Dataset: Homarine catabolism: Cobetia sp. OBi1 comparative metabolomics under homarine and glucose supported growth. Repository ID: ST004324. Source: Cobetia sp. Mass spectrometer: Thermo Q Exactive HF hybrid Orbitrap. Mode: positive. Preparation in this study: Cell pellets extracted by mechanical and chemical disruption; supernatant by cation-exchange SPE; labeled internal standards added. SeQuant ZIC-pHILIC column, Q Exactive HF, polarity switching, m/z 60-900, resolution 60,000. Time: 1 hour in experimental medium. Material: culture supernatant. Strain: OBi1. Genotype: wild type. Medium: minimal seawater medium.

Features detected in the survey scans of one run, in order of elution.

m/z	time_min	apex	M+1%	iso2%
162.009	12.41	2.4e4	-	-
563.091	12.41	2.2e4	-	-
731.304	12.42	8.4e4	-	-
461.129	12.42	5.0e4	-	-
89.043	12.42	3.3e4	-	-
483.111	12.42	3.3e4	-	-
375.139	12.42	3.1e4	-	-
340.349	12.42	1.8e4	-	-
615.246	12.44	1.5e5	12	-
74.061	12.44	1.0e5	-	-
434.138	12.44	9.1e4	-	-
418.160	12.44	6.3e4	-	-
614.241	12.44	3.1e4	-	-
726.347	12.44	2.4e4	-	-
136.062	12.44	2.2e4	-	-
71.061	12.45	1.6e5	-	-
399.128	12.45	1.2e5	-	-
425.217	12.45	3.3e4	-	-
400.222	12.45	3.1e4	-	-
475.111	12.45	2.4e4	-	-
637.227	12.45	2.3e4	-	-
730.299	12.45	2.2e4	-	-
370.184	12.45	2.0e4	-	-
337.154	12.47	5.1e4	-	-
231.077	12.47	2.7e4	-	-
433.104	12.48	4.0e4	-	-
462.221	12.48	3.0e4	-	-
476.165	12.48	2.4e4	-	-
183.040	12.48	2.4e4	-	-
246.243	12.48	1.8e4	-	-
115.965	12.50	1.9e4	-	-
71.061	12.52	1.6e5	-	-
86.061	12.52	1.4e5	-	-
115.095	12.52	1.9e4	-	-
170.118	12.53	2.2e4	-	-
397.399	12.55	2.0e4	-	-
314.147	12.60	1.8e4	-	-
70.066	12.63	1.2e5	-	-
93.041	12.63	5.6e4	-	-
399.891	12.63	2.7e4	-	-
317.046	12.63	2.1e4	-	-
220.170	12.63	1.9e4	-	-
90.092	12.64	1.1e5	-	-
96.056	12.64	8.8e4	-	-
212.074	12.64	6.9e4	-	-
120.056	12.64	5.2e4	-	-
107.061	12.64	3.7e4	-	-
86.097	12.64	3.6e4	-	-
113.046	12.64	2.6e4	-	-
167.155	12.64	2.1e4	-	-
140.037	12.64	2.1e4	-	-
278.995	12.64	1.9e4	-	-
334.961	12.64	1.8e4	-	-
310.311	12.64	1.8e4	-	-
86.061	12.66	1.6e5	-	-
148.112	12.66	1.8e4	-	-
93.045	12.67	3.0e4	-	-
128.107	12.67	1.8e4	-	-
106.053	12.71	3.0e4	-	-
71.061	12.72	1.6e5	-	-
72.082	12.78	1.5e5	-	-
119.069	12.80	9.6e4	-	-
90.092	12.82	1.6e5	-	-
102.092	12.82	1.3e5	-	-
108.045	12.82	1.9e4	-	-
72.045	12.83	2.5e4	-	-
246.243	12.83	1.8e4	-	-
371.327	12.83	1.8e4	-	-
370.983	12.85	5.3e4	-	-
287.992	12.85	2.4e4	-	-
246.965	12.86	3.6e4	-	-
106.053	12.86	2.6e4	-	-
319.108	12.86	2.1e4	-	-
115.095	12.86	2.0e4	-	-
73.077	12.88	1.3e5	-	-
106.087	12.89	1.2e5	-	-
78.956	12.89	2.3e4	-	-
340.084	12.91	7.9e4	-	-
197.009	12.91	2.2e4	-	-
142.004	12.91	1.8e4	-	-
429.016	12.93	2.3e4	-	-
273.961	12.94	1.9e4	-	-
106.053	12.96	2.6e4	-	-
143.011	12.96	2.1e4	-	-
397.916	12.96	1.9e4	-	-
311.945	12.97	4.0e4	-	-
322.911	12.97	3.3e4	-	-
373.947	12.97	2.8e4	-	-
355.935	12.97	1.8e4	-	-
144.928	13.00	5.0e4	-	-
137.984	13.02	6.6e4	-	-
256.984	13.02	4.9e4	-	-
300.977	13.02	1.8e4	-	-
186.945	13.04	2.5e4	-	-
183.161	13.04	1.9e4	-	-
120.973	13.05	2.7e4	-	-
84.058	13.05	2.1e4	-	-
453.904	13.05	1.8e4	-	-
62.983	13.07	9.3e4	-	-
122.007	13.07	5.6e4	-	-
162.929	13.07	4.5e4	-	-
346.983	13.07	3.4e4	-	-
71.061	13.08	1.5e5	-	-
74.061	13.08	1.1e5	-	-
452.882	13.10	5.0e4	-	-
335.946	13.10	2.9e4	-	-
203.956	13.10	2.9e4	-	-
123.081	13.10	2.2e4	-	-
260.056	13.10	1.8e4	-	-
379.902	13.10	1.8e4	-	-
375.938	13.12	9.3e4	18	-
374.904	13.12	4.2e4	-	-
202.922	13.12	3.4e4	-	-
418.894	13.12	2.1e4	-	-
351.938	13.13	4.9e4	-	-
106.053	13.13	2.9e4	-	-
136.950	13.13	1.8e4	-	-
96.958	13.15	4.7e4	-	-
273.961	13.15	1.8e4	-	-
167.107	13.16	1.8e4	-	-
181.015	13.24	2.7e4	-	-
126.078	13.26	2.4e4	-	-
188.129	13.26	1.9e4	-	-
397.399	13.28	1.8e4	-	-
287.992	13.29	1.5e5	11	-
362.994	13.29	3.0e4	-	-
485.065	13.29	2.8e4	-	-
546.977	13.29	1.8e4	-	-
91.030	13.31	8.6e4	-	-
318.939	13.31	2.5e4	-	-
519.012	13.31	2.3e4	-	-
313.984	13.31	2.2e4	-	-
542.915	13.31	1.8e4	-	-
553.932	13.32	4.0e4	-	-
307.024	13.32	2.2e4	-	-
262.939	13.34	3.6e4	-	-
448.959	13.34	3.2e4	-	-
524.905	13.34	2.5e4	-	-
323.002	13.34	2.3e4	-	-
387.939	13.34	2.2e4	-	-
347.016	13.34	1.9e4	-	-
303.023	13.34	1.8e4	-	-
348.051	13.35	6.7e4	-	-
321.968	13.35	5.2e4	-	-
548.977	13.35	3.9e4	-	-
305.990	13.35	3.7e4	-	-
465.986	13.35	3.1e4	-	-
444.004	13.35	2.3e4	-	-
270.041	13.35	2.0e4	-	-
72.082	13.37	1.4e5	-	-
112.062	13.37	1.1e5	-	-
364.028	13.37	9.4e4	-	-
470.941	13.37	9.1e4	-	-
558.888	13.37	2.7e4	-	-
247.969	13.37	2.4e4	-	-
97.052	13.37	2.2e4	-	-
227.212	13.37	2.0e4	-	-
602.881	13.37	1.9e4	-	-
721.508	13.37	1.8e4	-	-
486.915	13.37	1.8e4	-	-
268.947	13.39	4.2e4	-	-
70.041	13.42	2.1e4	-	-
95.050	13.43	6.0e4	-	-
71.061	13.48	1.6e5	-	-
96.045	13.48	1.5e5	-	-
140.082	13.50	5.3e4	-	-
114.067	13.50	4.4e4	-	-
131.082	13.50	3.4e4	-	-
126.103	13.50	3.1e4	-	-
153.077	13.50	1.9e4	-	-
128.071	13.50	1.8e4	-	-
156.991	13.51	1.4e5	-	-
180.109	13.51	1.3e5	-	-
112.087	13.51	8.9e4	-	-
102.067	13.51	7.5e4	-	-
126.067	13.51	6.6e4	-	-
158.986	13.51	6.4e4	-	-
89.072	13.51	5.4e4	-	-
100.051	13.51	5.1e4	-	-
117.066	13.51	4.9e4	-	-
283.070	13.51	4.9e4	-	-
128.082	13.51	4.5e4	-	-
156.077	13.51	4.0e4	-	-
85.040	13.51	3.3e4	-	-
154.098	13.51	2.9e4	-	-
151.098	13.51	2.9e4	-	-
167.093	13.51	2.6e4	-	-
418.894	13.53	2.4e4	-	-
120.973	13.53	2.2e4	-	-
78.956	13.53	2.1e4	-	-
186.944	13.53	2.1e4	-	-
280.984	13.54	5.0e4	-	-
162.929	13.54	3.8e4	-	-
452.881	13.54	3.3e4	-	-
318.080	13.54	2.3e4	-	-
400.888	13.56	4.5e4	27	-
378.902	13.57	4.5e4	33	-
273.961	13.57	2.2e4	-	-
143.011	13.57	1.9e4	-	-
413.988	13.57	1.8e4	-	-
